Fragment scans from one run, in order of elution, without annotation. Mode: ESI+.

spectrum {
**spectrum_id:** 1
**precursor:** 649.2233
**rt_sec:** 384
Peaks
115.0766 / 100% | 129.9893 / 86% | 137.0047 / 77% | 209.1189 / 98% | 329.9538 / 81% | 339.1565 / 84% | 371.1576 / 74% | 406.4809 / 84% | 409.8223 / 86% | 431.1283 / 84%
483.3078 / 86% | 611.4864 / 95% | 612.8011 / 95% | 646.2198 / 93%
}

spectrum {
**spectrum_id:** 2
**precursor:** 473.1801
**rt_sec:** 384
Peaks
104.9139 / 98% | 156.0439 / 80% | 161.1368 / 69% | 164.9334 / 92% | 174.9683 / 100% | 306.2005 / 71% | 313.2971 / 78% | 357.1550 / 71% | 361.0850 / 80% | 378.1495 / 71%
386.9196 / 100% | 387.1389 / 73% | 389.3114 / 78% | 394.8919 / 69%
}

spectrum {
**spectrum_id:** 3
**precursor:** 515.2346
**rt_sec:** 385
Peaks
115.0202 / 51% | 143.0166 / 100% | 145.0159 / 16% | 161.0207 / 12% | 217.0614 / 18% | 239.0409 / 16% | 262.1414 / 14% | 292.8846 / 13% | 315.1883 / 14% | 318.0533 / 22%
350.1821 / 16% | 371.1673 / 27% | 372.1477 / 19% | 418.0464 / 17%
}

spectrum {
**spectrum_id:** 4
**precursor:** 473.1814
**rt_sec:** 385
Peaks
110.1370 / 87% | 155.0387 / 89% | 188.9861 / 96% | 189.1722 / 100% | 253.1520 / 72% | 331.1010 / 83% | 357.6970 / 87% | 361.2096 / 96% | 367.1502 / 91% | 374.7554 / 74%
387.1547 / 76% | 408.1762 / 72% | 426.3604 / 78% | 457.3223 / 91%
}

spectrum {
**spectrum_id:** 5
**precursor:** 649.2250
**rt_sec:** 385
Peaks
226.9417 / 100% | 262.9089 / 69% | 310.3696 / 75% | 329.1122 / 73% | 347.8879 / 86% | 367.1312 / 80% | 451.7637 / 73% | 476.2067 / 75% | 495.8142 / 69% | 530.8007 / 78%
537.3965 / 75% | 552.3697 / 86% | 597.7255 / 86% | 647.4153 / 90%
}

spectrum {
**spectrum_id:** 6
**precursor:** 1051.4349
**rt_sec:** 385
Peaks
365.1318 / 3% | 369.2163 / 5% | 426.7550 / 4% | 457.2372 / 3% | 537.3922 / 100% | 537.6688 / 3% | 538.3982 / 34% | 539.4014 / 19% | 540.3895 / 6%
}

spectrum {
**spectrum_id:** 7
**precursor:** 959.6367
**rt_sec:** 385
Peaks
128.0632 / 42% | 147.0941 / 29% | 188.9369 / 52% | 227.0685 / 85% | 228.0705 / 36% | 239.2009 / 52% | 249.0497 / 84% | 250.0581 / 31% | 315.1777 / 29% | 371.9250 / 29%
449.1446 / 100% | 539.0911 / 30% | 559.0931 / 31% | 853.5527 / 30%
}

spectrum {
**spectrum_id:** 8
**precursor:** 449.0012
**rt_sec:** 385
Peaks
115.0596 / 34% | 118.9128 / 31% | 135.0410 / 32% | 154.1405 / 34% | 162.9687 / 31% | 173.0807 / 31% | 199.0382 / 51% | 199.0761 / 33% | 200.0748 / 42% | 204.1378 / 31%
227.0716 / 100% | 229.0755 / 36% | 284.1492 / 36% | 296.3348 / 33%
}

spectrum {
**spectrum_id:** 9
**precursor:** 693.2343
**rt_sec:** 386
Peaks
162.9382 / 78% | 163.1923 / 65% | 304.2257 / 67% | 307.0510 / 81% | 325.8203 / 65% | 355.2169 / 63% | 371.1717 / 80% | 374.1623 / 74% | 409.9151 / 67% | 491.3351 / 76%
537.3827 / 100% | 590.1877 / 93% | 658.4102 / 70% | 691.1810 / 80%
}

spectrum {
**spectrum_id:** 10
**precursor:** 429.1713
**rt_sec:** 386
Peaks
113.9628 / 25% | 175.9227 / 26% | 190.1288 / 30% | 198.9812 / 35% | 199.9960 / 55% | 280.1375 / 40% | 298.1500 / 42% | 311.2915 / 100% | 312.2959 / 56% | 321.8662 / 15%
324.2343 / 17% | 326.2839 / 13% | 370.3606 / 37% | 371.1616 / 21%
}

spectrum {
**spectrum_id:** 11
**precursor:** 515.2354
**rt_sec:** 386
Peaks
115.0190 / 21% | 140.1864 / 25% | 143.0170 / 100% | 143.0404 / 20% | 144.0180 / 24% | 172.9312 / 25% | 233.1082 / 19% | 273.0571 / 23% | 287.1696 / 28% | 290.1487 / 19%
308.0349 / 21% | 331.2309 / 24% | 427.2562 / 23% | 438.8278 / 22%
}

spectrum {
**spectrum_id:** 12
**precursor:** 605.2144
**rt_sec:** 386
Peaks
113.8968 / 79% | 137.1374 / 66% | 235.0998 / 73% | 347.0935 / 66% | 368.0656 / 66% | 399.9821 / 100% | 406.8859 / 73% | 435.3658 / 66% | 461.3356 / 66% | 473.3135 / 95%
493.0785 / 64% | 537.3839 / 93% | 538.4016 / 73% | 596.3338 / 77%
}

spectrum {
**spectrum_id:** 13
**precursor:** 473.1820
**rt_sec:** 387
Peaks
99.0378 / 66% | 129.9937 / 55% | 151.0768 / 69% | 159.9766 / 75% | 197.0764 / 72% | 216.0800 / 55% | 276.1441 / 15% | 293.1022 / 67% | 347.1121 / 19% | 349.1842 / 70%
364.8005 / 100% | 385.2103 / 54% | 414.9265 / 45% | 429.2702 / 28%
}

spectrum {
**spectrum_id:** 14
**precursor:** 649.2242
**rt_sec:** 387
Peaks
107.0487 / 67% | 196.1694 / 100% | 197.0149 / 78% | 207.0140 / 71% | 257.0265 / 73% | 265.0983 / 73% | 283.0830 / 67% | 283.2638 / 88% | 423.2258 / 94% | 456.7558 / 76%
485.1424 / 71% | 505.3383 / 73% | 545.1749 / 73% | 645.3954 / 74%
}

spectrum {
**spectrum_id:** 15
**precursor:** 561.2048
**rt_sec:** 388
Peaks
135.0061 / 59% | 163.0523 / 43% | 232.1368 / 57% | 274.9283 / 54% | 292.8977 / 44% | 293.1714 / 100% | 345.9746 / 44% | 456.8621 / 46% | 487.8861 / 43% | 494.1707 / 47%
545.2882 / 43% | 549.6499 / 43% | 559.3182 / 43% | 561.2129 / 54%
}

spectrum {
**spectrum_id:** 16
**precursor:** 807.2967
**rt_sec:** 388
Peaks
206.9023 / 12% | 226.9504 / 12% | 288.1654 / 11% | 288.9193 / 13% | 305.9356 / 14% | 454.8988 / 14% | 456.0712 / 14% | 477.4228 / 18% | 505.1190 / 13% | 526.7404 / 16%
537.3878 / 73% | 538.4000 / 100% | 539.3866 / 35% | 727.8254 / 12%
}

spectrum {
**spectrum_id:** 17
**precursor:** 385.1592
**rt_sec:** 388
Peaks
135.1148 / 100% | 149.1309 / 38% | 161.8727 / 75% | 204.8947 / 94% | 214.0572 / 58% | 299.0576 / 79% | 324.0833 / 71% | 324.3163 / 29% | 340.1355 / 65% | 370.0269 / 92%
381.9671 / 31%
}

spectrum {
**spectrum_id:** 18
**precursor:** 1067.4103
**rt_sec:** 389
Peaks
222.9445 / 37% | 277.1339 / 44% | 279.9710 / 35% | 313.1728 / 35% | 371.1572 / 43% | 537.3848 / 42% | 553.3911 / 100% | 554.3801 / 35% | 584.7984 / 35% | 643.8541 / 41%
691.7871 / 35% | 711.7373 / 35% | 829.6885 / 34% | 879.7882 / 36%
}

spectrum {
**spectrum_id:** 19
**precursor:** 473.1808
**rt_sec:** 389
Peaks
128.9565 / 95% | 179.0725 / 100% | 190.1038 / 66% | 203.1775 / 80% | 242.9180 / 76% | 283.9576 / 56% | 295.2083 / 69% | 303.1743 / 71% | 385.1595 / 69% | 386.1131 / 59%
409.3546 / 76% | 425.4848 / 68% | 471.1725 / 61% | 471.2589 / 71%
}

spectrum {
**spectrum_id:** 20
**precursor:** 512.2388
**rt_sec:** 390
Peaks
107.9877 / 27% | 115.0189 / 26% | 133.0338 / 25% | 133.0866 / 24% | 143.0160 / 100% | 200.8805 / 23% | 220.9253 / 23% | 310.8322 / 22% | 344.8168 / 23% | 371.1376 / 24%
473.2918 / 22% | 509.3055 / 30% | 509.3343 / 23% | 510.3211 / 23%
}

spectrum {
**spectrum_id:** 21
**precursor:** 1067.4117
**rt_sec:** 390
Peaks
139.9155 / 41% | 201.8124 / 36% | 226.9464 / 59% | 264.2009 / 38% | 275.8994 / 38% | 313.0925 / 46% | 313.1915 / 53% | 537.4036 / 36% | 544.3805 / 41% | 553.3765 / 100%
554.3783 / 80% | 608.3793 / 40% | 691.3631 / 45% | 775.8818 / 41%
}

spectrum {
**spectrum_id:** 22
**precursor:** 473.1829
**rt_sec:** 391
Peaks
116.0543 / 85% | 118.0634 / 94% | 273.0834 / 100% | 281.8524 / 79% | 303.0669 / 83% | 365.1617 / 79% | 368.0388 / 83% | 373.6845 / 89% | 381.4344 / 87% | 414.3388 / 79%
442.5420 / 94% | 448.3008 / 79% | 448.8488 / 96% | 450.7906 / 91%
}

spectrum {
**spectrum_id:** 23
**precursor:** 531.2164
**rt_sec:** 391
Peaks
161.0255 / 53% | 331.2381 / 63% | 342.2604 / 70% | 358.1595 / 46% | 360.8804 / 59% | 385.2767 / 68% | 387.1346 / 51% | 402.3619 / 95% | 414.2780 / 59% | 482.3878 / 44%
497.8231 / 66% | 528.0705 / 100% | 529.3051 / 90% | 529.3582 / 76%
}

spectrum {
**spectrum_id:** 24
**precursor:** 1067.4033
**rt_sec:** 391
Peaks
145.9615 / 34% | 221.9797 / 36% | 268.9550 / 33% | 310.9444 / 34% | 313.1686 / 34% | 381.2828 / 35% | 426.2899 / 36% | 459.1281 / 37% | 537.3774 / 55% | 553.3899 / 100%
554.3901 / 70% | 575.1070 / 34% | 782.3204 / 42% | 961.0110 / 38%
}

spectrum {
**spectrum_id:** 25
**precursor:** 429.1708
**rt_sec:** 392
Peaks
99.0792 / 30% | 142.0233 / 27% | 173.0542 / 36% | 186.2053 / 27% | 271.0086 / 33% | 273.0372 / 34% | 297.8197 / 27% | 311.2956 / 100% | 312.2951 / 30% | 337.9256 / 31%
354.1443 / 28% | 389.2598 / 31% | 390.1320 / 33% | 401.1530 / 33%
}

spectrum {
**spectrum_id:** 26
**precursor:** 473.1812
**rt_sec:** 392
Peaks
128.9542 / 53% | 129.9914 / 58% | 207.0597 / 50% | 214.0513 / 52% | 257.1508 / 100% | 260.1404 / 48% | 264.7478 / 53% | 292.0195 / 77% | 369.1468 / 63% | 370.1761 / 70%
387.1383 / 55% | 417.8178 / 82% | 429.2741 / 60% | 473.1790 / 85%
}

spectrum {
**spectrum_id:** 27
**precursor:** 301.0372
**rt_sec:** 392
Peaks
142.0399 / 46% | 185.9257 / 48% | 212.2382 / 100% | 278.0988 / 49%
}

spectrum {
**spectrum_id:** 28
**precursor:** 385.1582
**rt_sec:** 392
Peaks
109.0658 / 80% | 110.0345 / 100% | 134.1195 / 77% | 144.0800 / 77% | 181.0515 / 80% | 184.1659 / 91% | 191.8889 / 89% | 215.1797 / 71% | 226.2343 / 79% | 234.0876 / 66%
308.2234 / 93% | 324.2731 / 54% | 340.6935 / 82% | 358.1783 / 55%
}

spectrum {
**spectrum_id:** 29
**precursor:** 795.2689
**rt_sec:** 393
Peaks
155.0657 / 51% | 266.2916 / 78% | 277.0973 / 56% | 283.1163 / 58% | 307.9963 / 49% | 311.0356 / 58% | 344.1259 / 50% | 371.1636 / 79% | 391.3004 / 68% | 537.3838 / 67%
537.4186 / 51% | 538.3909 / 100% | 585.1400 / 50% | 793.5157 / 57%
}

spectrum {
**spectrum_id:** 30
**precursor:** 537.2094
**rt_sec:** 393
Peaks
253.0121 / 100% | 285.3409 / 69% | 301.1295 / 90% | 332.0172 / 68% | 332.7066 / 78% | 344.1406 / 66% | 355.0818 / 71% | 369.2073 / 73% | 371.1531 / 71% | 379.3380 / 71%
386.1872 / 69% | 476.3012 / 68% | 534.3316 / 75% | 535.3120 / 68%
}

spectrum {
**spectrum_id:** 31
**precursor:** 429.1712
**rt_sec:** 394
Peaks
132.0485 / 84% | 133.1049 / 84% | 135.0731 / 78% | 162.9429 / 71% | 163.0115 / 69% | 210.9585 / 100% | 273.9950 / 73% | 285.2804 / 90% | 311.2963 / 73% | 312.2894 / 90%
329.0826 / 71% | 382.1069 / 73% | 392.7150 / 71% | 426.3019 / 69%
}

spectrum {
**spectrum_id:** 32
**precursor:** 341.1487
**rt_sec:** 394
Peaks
126.9482 / 71% | 131.0464 / 82% | 140.9839 / 100% | 280.2036 / 31% | 282.0924 / 27%
}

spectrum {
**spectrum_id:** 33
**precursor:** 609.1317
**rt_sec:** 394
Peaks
142.0636 / 100% | 158.9611 / 87% | 164.9817 / 74% | 175.9593 / 77% | 191.0324 / 74% | 222.9057 / 83% | 282.2730 / 85% | 283.2603 / 74% | 373.1573 / 75% | 511.7381 / 85%
537.3585 / 75% | 538.4135 / 81% | 539.4105 / 72% | 601.1157 / 70%
}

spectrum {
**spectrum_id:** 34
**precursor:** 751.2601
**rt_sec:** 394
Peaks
164.0015 / 59% | 184.8904 / 59% | 226.9382 / 65% | 235.1301 / 59% | 288.9123 / 57% | 312.2125 / 74% | 433.3123 / 63% | 534.8470 / 57% | 537.3823 / 88% | 538.3983 / 59%
569.3174 / 63% | 663.4180 / 65% | 711.3918 / 100% | 749.4599 / 65%
}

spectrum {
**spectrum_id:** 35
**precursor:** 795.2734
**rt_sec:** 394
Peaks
104.1019 / 80% | 115.0210 / 82% | 128.9519 / 73% | 133.0843 / 80% | 135.0014 / 74% | 214.9578 / 73% | 271.1167 / 80% | 372.9344 / 100% | 395.1721 / 73% | 511.8506 / 74%
537.3539 / 78% | 608.0696 / 73% | 629.7060 / 74% | 792.4675 / 88%
}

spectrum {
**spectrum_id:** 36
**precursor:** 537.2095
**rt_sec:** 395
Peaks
137.0558 / 75% | 234.9899 / 67% | 249.1867 / 56% | 369.2043 / 79% | 370.2031 / 54% | 371.1802 / 65% | 373.8923 / 65% | 377.1822 / 57% | 395.2159 / 71% | 403.1888 / 84%
424.2869 / 57% | 448.3135 / 54% | 534.3244 / 100% | 535.3648 / 68%
}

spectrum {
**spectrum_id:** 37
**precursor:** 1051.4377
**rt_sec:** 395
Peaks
537.3943 / 100% | 538.3973 / 45% | 539.3942 / 11%
}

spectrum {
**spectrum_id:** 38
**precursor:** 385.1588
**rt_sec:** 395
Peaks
103.0547 / 60% | 109.0617 / 100% | 184.8959 / 75% | 191.1095 / 58% | 192.1399 / 42% | 207.0369 / 78% | 373.0307 / 22% | 379.1135 / 9% | 382.3298 / 40%
}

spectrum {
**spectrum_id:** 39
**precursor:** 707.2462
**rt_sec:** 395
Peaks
184.8986 / 73% | 216.9204 / 90% | 245.1254 / 77% | 255.9332 / 63% | 313.9559 / 65% | 341.3625 / 80% | 366.6960 / 65% | 369.6786 / 100% | 395.1853 / 70% | 525.3162 / 73%
537.4050 / 98% | 654.8087 / 80% | 701.3525 / 85% | 704.7986 / 88%
}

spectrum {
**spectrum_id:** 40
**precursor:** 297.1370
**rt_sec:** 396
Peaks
109.0679 / 49% | 115.8957 / 28% | 198.9725 / 49% | 234.9976 / 100% | 266.1650 / 28% | 279.1919 / 35%
}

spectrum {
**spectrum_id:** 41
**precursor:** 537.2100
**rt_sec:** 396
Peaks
145.0996 / 89% | 165.9317 / 85% | 179.0620 / 89% | 213.0103 / 75% | 264.1482 / 77% | 266.1521 / 83% | 271.7817 / 79% | 284.1556 / 72% | 290.2097 / 100% | 313.1948 / 100%
331.1550 / 75% | 355.0782 / 77% | 487.3413 / 87% | 487.3940 / 83%
}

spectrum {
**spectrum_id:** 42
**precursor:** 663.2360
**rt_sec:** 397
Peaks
159.1169 / 69% | 186.8850 / 78% | 200.8016 / 68% | 241.1470 / 74% | 296.1187 / 66% | 353.7065 / 72% | 385.1714 / 100% | 454.4789 / 77% | 456.4009 / 91% | 457.5389 / 72%
612.3870 / 80% | 641.0798 / 75% | 650.9237 / 80% | 661.4893 / 80%
}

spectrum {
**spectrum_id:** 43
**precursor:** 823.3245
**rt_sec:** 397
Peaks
130.9873 / 12% | 226.9505 / 12% | 310.0923 / 11% | 310.1905 / 12% | 324.7000 / 12% | 408.9442 / 14% | 450.9682 / 13% | 506.2471 / 10% | 537.3972 / 100% | 538.3941 / 32%
539.3992 / 13% | 553.3940 / 11% | 599.0198 / 11% | 714.2939 / 14%
}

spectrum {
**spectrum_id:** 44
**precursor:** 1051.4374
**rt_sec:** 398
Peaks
537.3929 / 100% | 538.3956 / 36% | 539.3954 / 13% | 540.3973 / 4%
}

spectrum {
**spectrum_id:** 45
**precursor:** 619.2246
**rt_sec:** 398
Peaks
165.1044 / 63% | 170.9320 / 54% | 194.0564 / 53% | 200.8690 / 58% | 240.9573 / 96% | 242.9586 / 98% | 243.9674 / 73% | 312.3004 / 54% | 437.2369 / 78% | 444.8013 / 58%
537.3796 / 78% | 538.4020 / 100% | 571.9846 / 59% | 582.6053 / 63%
}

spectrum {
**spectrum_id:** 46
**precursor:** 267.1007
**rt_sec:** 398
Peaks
140.8894 / 44% | 168.0645 / 66% | 170.0978 / 34% | 183.0534 / 61% | 184.0551 / 43% | 252.0491 / 100% | 253.1641 / 34% | 265.1721 / 60%
}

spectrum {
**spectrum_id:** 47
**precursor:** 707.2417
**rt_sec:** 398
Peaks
161.0127 / 51% | 167.1361 / 84% | 226.9532 / 49% | 262.9567 / 64% | 272.0383 / 64% | 301.9727 / 47% | 306.9109 / 53% | 350.2447 / 73% | 366.1814 / 63% | 425.2177 / 60%
537.3895 / 100% | 538.4205 / 50% | 661.3843 / 59% | 671.8723 / 73%
}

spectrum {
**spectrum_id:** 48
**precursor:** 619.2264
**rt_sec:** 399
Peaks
171.1011 / 60% | 227.1300 / 45% | 240.9610 / 57% | 242.9602 / 91% | 394.7169 / 52% | 437.2409 / 100% | 454.2278 / 54% | 537.3929 / 83% | 559.1716 / 55% | 561.3291 / 56%
580.3445 / 65% | 587.6456 / 54% | 596.6683 / 51% | 616.3769 / 51%
}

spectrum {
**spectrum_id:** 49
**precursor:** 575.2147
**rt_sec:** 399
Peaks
193.0456 / 78% | 217.1107 / 86% | 218.9150 / 75% | 323.3524 / 100% | 362.8828 / 70% | 371.2756 / 78% | 379.2874 / 68% | 393.2237 / 67% | 397.1723 / 76% | 401.2563 / 67%
409.1482 / 81% | 411.4265 / 84% | 432.7860 / 70% | 542.6444 / 89%
}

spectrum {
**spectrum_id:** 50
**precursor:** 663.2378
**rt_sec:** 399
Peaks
136.1066 / 73% | 260.0150 / 71% | 264.9225 / 75% | 313.8744 / 61% | 317.1657 / 90% | 331.0892 / 100% | 355.0321 / 61% | 371.1452 / 76% | 385.1668 / 81% | 422.7095 / 66%
482.1479 / 63% | 621.3925 / 68% | 640.4589 / 59% | 659.5681 / 63%
}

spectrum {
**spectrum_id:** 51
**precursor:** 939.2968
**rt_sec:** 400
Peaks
243.9424 / 13% | 246.1420 / 14% | 309.1462 / 14% | 321.1453 / 28% | 365.1869 / 24% | 365.2002 / 18% | 425.2127 / 100% | 426.2196 / 16% | 427.2267 / 14% | 448.1443 / 13%
537.3889 / 49% | 538.3910 / 15% | 539.3832 / 19% | 715.1546 / 13%
}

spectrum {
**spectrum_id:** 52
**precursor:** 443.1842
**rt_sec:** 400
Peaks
106.9497 / 100% | 160.0947 / 30% | 184.0118 / 79% | 226.0993 / 56% | 231.9485 / 60% | 256.7964 / 56% | 294.7943 / 63% | 360.7023 / 72% | 364.2224 / 30% | 364.2946 / 33%
377.3015 / 77% | 390.7412 / 79% | 439.0148 / 51%
}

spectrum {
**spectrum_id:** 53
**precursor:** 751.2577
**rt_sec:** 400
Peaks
122.0846 / 73% | 128.9563 / 88% | 172.1153 / 80% | 236.1626 / 80% | 236.9340 / 73% | 237.1209 / 73% | 241.0384 / 88% | 270.9919 / 82% | 282.9520 / 80% | 332.3253 / 100%
578.3134 / 78% | 622.7427 / 92% | 636.2902 / 84% | 693.3365 / 75%
}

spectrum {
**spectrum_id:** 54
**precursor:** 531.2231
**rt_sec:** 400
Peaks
105.0013 / 34% | 107.9689 / 44% | 140.1414 / 52% | 143.0165 / 100% | 200.8604 / 29% | 307.1024 / 31% | 349.1737 / 82% | 361.0842 / 29% | 362.0492 / 62% | 362.0833 / 31%
383.1539 / 49% | 483.3942 / 33% | 499.5647 / 42% | 519.5291 / 39%
}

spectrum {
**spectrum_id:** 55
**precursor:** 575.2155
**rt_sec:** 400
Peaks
139.0106 / 60% | 143.1165 / 51% | 186.9801 / 48% | 221.1205 / 52% | 240.9614 / 75% | 325.2380 / 49% | 371.1743 / 45% | 393.2097 / 100% | 405.9188 / 47% | 439.3489 / 51%
485.9930 / 49% | 509.2694 / 49% | 527.7731 / 48% | 573.5805 / 53%
}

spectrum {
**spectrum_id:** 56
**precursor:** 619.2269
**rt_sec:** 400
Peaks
118.0222 / 86% | 168.9395 / 70% | 190.9196 / 62% | 199.0033 / 78% | 240.9638 / 100% | 241.9603 / 90% | 242.9582 / 62% | 245.0038 / 68% | 333.0916 / 64% | 363.9532 / 67%
410.1441 / 70% | 411.1484 / 65% | 531.5245 / 77% | 540.0518 / 65%
}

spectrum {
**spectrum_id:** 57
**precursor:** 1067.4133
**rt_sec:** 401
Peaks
158.9335 / 16% | 325.2057 / 15% | 383.0764 / 17% | 404.9490 / 14% | 423.7663 / 15% | 537.3981 / 25% | 539.3931 / 15% | 546.5139 / 16% | 551.3822 / 13% | 553.3733 / 100%
554.3643 / 24% | 556.3707 / 14% | 562.0184 / 15% | 792.7535 / 19%
}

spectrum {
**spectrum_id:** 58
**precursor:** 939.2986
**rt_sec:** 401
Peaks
147.1107 / 24% | 314.0334 / 32% | 327.9391 / 26% | 369.1544 / 34% | 405.8426 / 27% | 421.2340 / 26% | 421.8388 / 27% | 425.2119 / 100% | 459.0554 / 31% | 462.2763 / 29%
463.2268 / 25% | 537.3932 / 51% | 538.4048 / 41% | 649.8015 / 25%
}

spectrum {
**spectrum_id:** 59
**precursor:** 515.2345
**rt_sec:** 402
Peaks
104.9988 / 16% | 115.0210 / 34% | 116.0186 / 25% | 133.0311 / 16% | 143.0167 / 100% | 145.0256 / 19% | 210.0317 / 16% | 226.9474 / 16% | 252.8730 / 17% | 269.0856 / 15%
304.0413 / 16% | 331.1765 / 15% | 455.3107 / 17% | 513.3560 / 15%
}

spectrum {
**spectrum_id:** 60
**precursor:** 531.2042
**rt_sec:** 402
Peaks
97.1021 / 94% | 143.0204 / 55% | 186.9067 / 62% | 250.1742 / 58% | 308.3004 / 59% | 335.9091 / 57% | 349.1881 / 100% | 350.1853 / 58% | 450.3005 / 61% | 456.3390 / 55%
481.3665 / 58% | 496.8599 / 84% | 519.6296 / 80% | 527.2339 / 58%
}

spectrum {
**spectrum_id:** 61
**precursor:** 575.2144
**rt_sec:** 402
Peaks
97.0257 / 61% | 134.0942 / 85% | 139.9791 / 85% | 156.9476 / 62% | 240.9609 / 66% | 242.9614 / 71% | 280.8972 / 64% | 297.0269 / 71% | 371.1649 / 100% | 430.3100 / 80%
438.2442 / 75% | 455.2172 / 69% | 539.6126 / 66% | 562.8257 / 74%
}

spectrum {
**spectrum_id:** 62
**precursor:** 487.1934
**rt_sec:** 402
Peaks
129.9914 / 90% | 158.9637 / 77% | 170.0875 / 80% | 182.0813 / 82% | 213.0189 / 65% | 217.0083 / 51% | 305.1482 / 61% | 329.1983 / 67% | 335.6648 / 92% | 366.8713 / 47%
378.2033 / 65% | 398.3835 / 49% | 455.6717 / 100% | 462.1652 / 71%
}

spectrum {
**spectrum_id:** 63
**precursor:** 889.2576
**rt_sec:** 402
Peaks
159.1133 / 31% | 371.1678 / 29% | 371.1994 / 30% | 373.2191 / 27% | 376.3265 / 28% | 377.3238 / 33% | 396.0749 / 25% | 489.0121 / 26% | 537.3935 / 100% | 537.4678 / 25%
538.3913 / 59% | 539.3893 / 54% | 553.3984 / 25% | 579.3340 / 29%
}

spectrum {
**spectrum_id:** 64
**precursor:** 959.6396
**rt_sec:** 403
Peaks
190.1422 / 51% | 309.1956 / 43% | 310.8322 / 46% | 319.0724 / 50% | 357.1508 / 47% | 371.1572 / 43% | 383.1349 / 48% | 448.3345 / 48% | 464.7488 / 39% | 537.4006 / 100%
538.4113 / 78% | 557.9399 / 39% | 656.2661 / 44% | 691.9913 / 47%
}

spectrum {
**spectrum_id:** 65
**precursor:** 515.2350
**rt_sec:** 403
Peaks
98.9564 / 21% | 104.9993 / 20% | 115.0210 / 73% | 117.0168 / 21% | 133.0361 / 17% | 143.0163 / 100% | 144.0204 / 34% | 145.0149 / 33% | 154.0932 / 19% | 204.9829 / 16%
233.9323 / 16% | 295.9713 / 16% | 388.0866 / 17% | 423.8155 / 19%
}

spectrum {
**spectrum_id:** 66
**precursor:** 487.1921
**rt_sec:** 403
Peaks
107.0857 / 82% | 133.0637 / 66% | 180.8560 / 51% | 193.7682 / 62% | 194.1951 / 64% | 209.0837 / 100% | 278.8760 / 77% | 305.1463 / 69% | 355.1263 / 77% | 383.1504 / 43%
397.1688 / 48% | 459.8532 / 49% | 464.4184 / 44% | 485.3483 / 59%
}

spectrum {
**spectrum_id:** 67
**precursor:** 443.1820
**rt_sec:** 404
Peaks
106.0379 / 56% | 135.0061 / 100% | 145.9591 / 64% | 162.1335 / 71% | 166.2137 / 62% | 204.0892 / 64% | 221.9945 / 62% | 229.9857 / 67% | 302.3708 / 60% | 315.9373 / 76%
341.2264 / 67% | 347.1898 / 82% | 380.6922 / 69% | 384.0314 / 96%
}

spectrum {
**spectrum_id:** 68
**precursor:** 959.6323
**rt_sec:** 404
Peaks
220.9282 / 39% | 257.9557 / 29% | 276.1870 / 33% | 316.9322 / 29% | 364.8916 / 30% | 449.1650 / 28% | 537.3908 / 100% | 538.4027 / 49% | 540.4034 / 28% | 561.2449 / 37%
587.1349 / 29% | 682.7188 / 29% | 713.1661 / 48% | 734.3690 / 40%
}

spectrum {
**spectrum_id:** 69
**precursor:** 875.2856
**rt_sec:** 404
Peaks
325.8987 / 22% | 361.1773 / 41% | 362.1845 / 28% | 426.2281 / 24% | 456.1220 / 25% | 469.1872 / 32% | 510.7842 / 29% | 537.3941 / 100% | 538.1987 / 33% | 538.3999 / 39%
539.4008 / 23% | 540.8430 / 21% | 861.7462 / 22% | 873.5180 / 21%
}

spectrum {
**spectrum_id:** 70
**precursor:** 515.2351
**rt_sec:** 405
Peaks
105.0007 / 40% | 113.1312 / 22% | 115.0211 / 47% | 116.0274 / 30% | 119.0211 / 33% | 133.0370 / 27% | 135.0384 / 19% | 143.0176 / 100% | 145.0198 / 19% | 157.0872 / 19%
161.0330 / 27% | 166.9457 / 19% | 225.9619 / 21% | 233.0624 / 20%
}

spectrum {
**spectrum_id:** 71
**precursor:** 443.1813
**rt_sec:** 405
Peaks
95.0867 / 85% | 186.1564 / 77% | 226.1354 / 85% | 274.2487 / 79% | 282.0757 / 96% | 296.0191 / 73% | 299.8116 / 100% | 344.2108 / 81% | 350.9081 / 100% | 351.1467 / 79%
363.6835 / 85% | 385.1632 / 73% | 386.2263 / 75% | 438.0190 / 79%
}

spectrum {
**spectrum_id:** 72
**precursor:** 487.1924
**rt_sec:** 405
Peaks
140.9603 / 54% | 149.0944 / 94% | 197.9154 / 65% | 221.9825 / 100% | 234.9470 / 89% | 266.0999 / 65% | 266.7301 / 54% | 301.1364 / 59% | 377.0931 / 72% | 385.1593 / 80%
396.1183 / 76% | 401.2207 / 65% | 419.1654 / 69% | 485.3539 / 98%
}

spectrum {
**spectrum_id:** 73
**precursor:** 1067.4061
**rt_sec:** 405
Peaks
133.9812 / 14% | 198.9780 / 10% | 226.9473 / 13% | 249.1206 / 17% | 300.7389 / 11% | 537.3790 / 11% | 538.4461 / 13% | 552.3873 / 12% | 553.1594 / 15% | 553.3727 / 100%
554.3754 / 22% | 555.3802 / 29% | 674.9972 / 12% | 854.7375 / 15%
}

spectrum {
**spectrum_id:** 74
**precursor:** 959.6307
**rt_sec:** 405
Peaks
185.8931 / 25% | 232.0063 / 31% | 304.9684 / 27% | 309.8678 / 29% | 333.1610 / 28% | 348.8791 / 33% | 401.1615 / 27% | 493.3788 / 29% | 522.1594 / 25% | 537.3898 / 100%
687.7670 / 37% | 753.1270 / 32% | 754.1487 / 34% | 847.9258 / 24%
}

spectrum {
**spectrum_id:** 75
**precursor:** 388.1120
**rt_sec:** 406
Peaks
105.9334 / 39% | 131.0874 / 48% | 134.0965 / 39% | 149.0191 / 32% | 149.0920 / 32% | 163.9990 / 40% | 176.1045 / 39% | 193.1564 / 42% | 200.8804 / 38% | 216.1033 / 34%
245.1471 / 33% | 275.2352 / 40% | 276.1193 / 100% | 328.2300 / 67%
}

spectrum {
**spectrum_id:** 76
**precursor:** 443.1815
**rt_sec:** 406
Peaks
121.0665 / 90% | 255.8185 / 10% | 330.1920 / 83% | 394.3971 / 75% | 417.2322 / 81% | 419.2063 / 100% | 423.1151 / 37% | 441.2951 / 79%
}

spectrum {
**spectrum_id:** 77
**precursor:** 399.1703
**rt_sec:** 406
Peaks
189.0186 / 62% | 231.0766 / 100% | 231.0978 / 37% | 252.8033 / 65% | 269.0137 / 71% | 283.2604 / 81% | 313.2932 / 23% | 329.2415 / 69% | 341.1345 / 27% | 371.2721 / 46%
381.3410 / 75% | 382.2744 / 25% | 384.3786 / 29% | 396.4591 / 100%
}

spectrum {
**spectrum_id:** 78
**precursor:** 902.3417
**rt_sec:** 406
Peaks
135.0084 / 7% | 158.9687 / 5% | 176.1060 / 8% | 194.1182 / 5% | 276.1173 / 6% | 328.2325 / 8% | 385.1794 / 17% | 386.1844 / 6% | 387.9964 / 5% | 388.2446 / 100%
389.2516 / 23% | 537.3889 / 28% | 538.3979 / 7% | 542.8536 / 5%
}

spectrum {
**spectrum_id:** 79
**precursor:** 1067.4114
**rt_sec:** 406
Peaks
129.9823 / 35% | 175.0392 / 31% | 291.1597 / 34% | 313.1820 / 63% | 373.2344 / 33% | 395.3701 / 38% | 452.1352 / 40% | 537.3927 / 78% | 553.3734 / 100% | 554.1008 / 34%
554.3517 / 76% | 554.3843 / 70% | 555.3703 / 41% | 907.1051 / 33%
}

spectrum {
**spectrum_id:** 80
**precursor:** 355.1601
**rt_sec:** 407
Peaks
116.9329 / 60% | 151.0718 / 13% | 151.0889 / 29% | 173.1301 / 53% | 178.9979 / 100% | 179.1337 / 48% | 187.1516 / 48% | 189.1637 / 60% | 194.8322 / 8% | 286.1451 / 8%
319.8691 / 32% | 353.3544 / 52%
}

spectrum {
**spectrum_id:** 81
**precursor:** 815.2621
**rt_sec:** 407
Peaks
226.9557 / 11% | 305.2570 / 7% | 336.8435 / 8% | 354.9537 / 8% | 356.2035 / 9% | 371.1724 / 7% | 378.9429 / 9% | 385.1789 / 10% | 537.3919 / 100% | 538.3926 / 39%
539.4021 / 15% | 540.4172 / 9% | 653.6630 / 7% | 760.6506 / 12%
}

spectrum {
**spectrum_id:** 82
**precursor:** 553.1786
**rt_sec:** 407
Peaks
175.0523 / 98% | 185.0880 / 98% | 252.1613 / 82% | 252.8792 / 94% | 311.2532 / 86% | 317.8185 / 69% | 340.8662 / 94% | 375.7378 / 90% | 386.1795 / 71% | 427.8033 / 100%
482.3100 / 84% | 550.6019 / 73% | 550.6371 / 84% | 551.3774 / 73%
}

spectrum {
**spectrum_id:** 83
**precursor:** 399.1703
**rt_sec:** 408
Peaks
149.1624 / 32% | 184.8877 / 82% | 257.1349 / 32% | 258.1700 / 95% | 266.1649 / 25% | 283.2563 / 92% | 303.3648 / 77% | 328.2275 / 55% | 340.9691 / 35% | 396.3521 / 100%
}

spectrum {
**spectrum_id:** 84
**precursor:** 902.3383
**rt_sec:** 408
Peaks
176.0967 / 18% | 184.8958 / 20% | 226.9653 / 15% | 240.9614 / 16% | 288.9124 / 17% | 385.1796 / 47% | 388.2475 / 51% | 389.2478 / 17% | 389.2559 / 19% | 408.0950 / 18%
477.2835 / 15% | 537.1879 / 19% | 537.3942 / 100% | 538.3986 / 49%
}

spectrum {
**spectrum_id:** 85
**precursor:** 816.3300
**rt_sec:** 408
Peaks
135.0019 / 8% | 158.9622 / 10% | 204.2512 / 9% | 252.8733 / 8% | 271.8644 / 7% | 279.9139 / 9% | 313.9064 / 10% | 327.6725 / 8% | 362.9742 / 8% | 386.1717 / 8%
532.6906 / 8% | 537.3947 / 100% | 538.3926 / 42% | 539.3970 / 12%
}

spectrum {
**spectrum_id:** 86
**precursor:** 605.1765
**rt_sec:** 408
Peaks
164.1086 / 32% | 227.1242 / 25% | 231.0040 / 23% | 310.3024 / 27% | 324.1692 / 23% | 346.7819 / 23% | 385.1777 / 23% | 386.1892 / 25% | 387.1696 / 27% | 537.3944 / 100%
538.4050 / 30% | 539.4031 / 27% | 603.3478 / 25% | 603.4120 / 29%
}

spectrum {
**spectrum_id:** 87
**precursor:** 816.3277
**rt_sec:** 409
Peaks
184.8958 / 14% | 225.0741 / 13% | 261.9572 / 12% | 302.2148 / 10% | 303.9751 / 12% | 305.1769 / 11% | 385.1804 / 11% | 396.8830 / 13% | 401.8548 / 10% | 500.7489 / 12%
515.3010 / 12% | 537.2626 / 16% | 537.3950 / 100% | 538.3973 / 62%
}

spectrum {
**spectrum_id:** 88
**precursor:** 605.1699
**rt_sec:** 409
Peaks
156.9474 / 34% | 181.1612 / 50% | 241.0169 / 26% | 267.2764 / 34% | 369.2078 / 33% | 385.1904 / 27% | 405.8504 / 33% | 422.2106 / 38% | 457.7214 / 36% | 511.9271 / 35%
537.3936 / 52% | 538.3785 / 100% | 538.4368 / 34% | 539.4272 / 27%
}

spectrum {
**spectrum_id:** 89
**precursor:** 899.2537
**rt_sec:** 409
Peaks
230.0158 / 31% | 271.2379 / 23% | 292.9111 / 33% | 383.0061 / 26% | 383.3081 / 28% | 384.1989 / 29% | 385.1771 / 45% | 386.1729 / 24% | 389.1497 / 26% | 403.1805 / 24%
534.6490 / 27% | 537.3939 / 100% | 538.4061 / 24% | 539.3954 / 51%
}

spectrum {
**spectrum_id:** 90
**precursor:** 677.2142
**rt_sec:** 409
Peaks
167.0846 / 63% | 293.0099 / 53% | 343.2218 / 57% | 349.9020 / 47% | 385.1805 / 65% | 407.2309 / 53% | 486.8355 / 48% | 537.3887 / 100% | 537.4460 / 53% | 538.3825 / 63%
539.3881 / 70% | 548.7725 / 70% | 561.3577 / 73% | 615.3943 / 63%
}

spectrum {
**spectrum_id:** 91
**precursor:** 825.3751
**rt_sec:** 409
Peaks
195.9491 / 44% | 226.9514 / 77% | 309.1359 / 53% | 311.1829 / 34% | 311.2520 / 58% | 311.2952 / 41% | 336.8250 / 40% | 350.8968 / 38% | 372.1468 / 40% | 375.2440 / 39%
487.1078 / 38% | 537.3846 / 100% | 551.1202 / 41% | 725.9521 / 34%
}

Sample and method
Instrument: maXis
Material: natural product library compound MLS001304016
Method: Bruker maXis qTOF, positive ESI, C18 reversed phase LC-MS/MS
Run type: standard
Dataset: NIH Natural Products Library
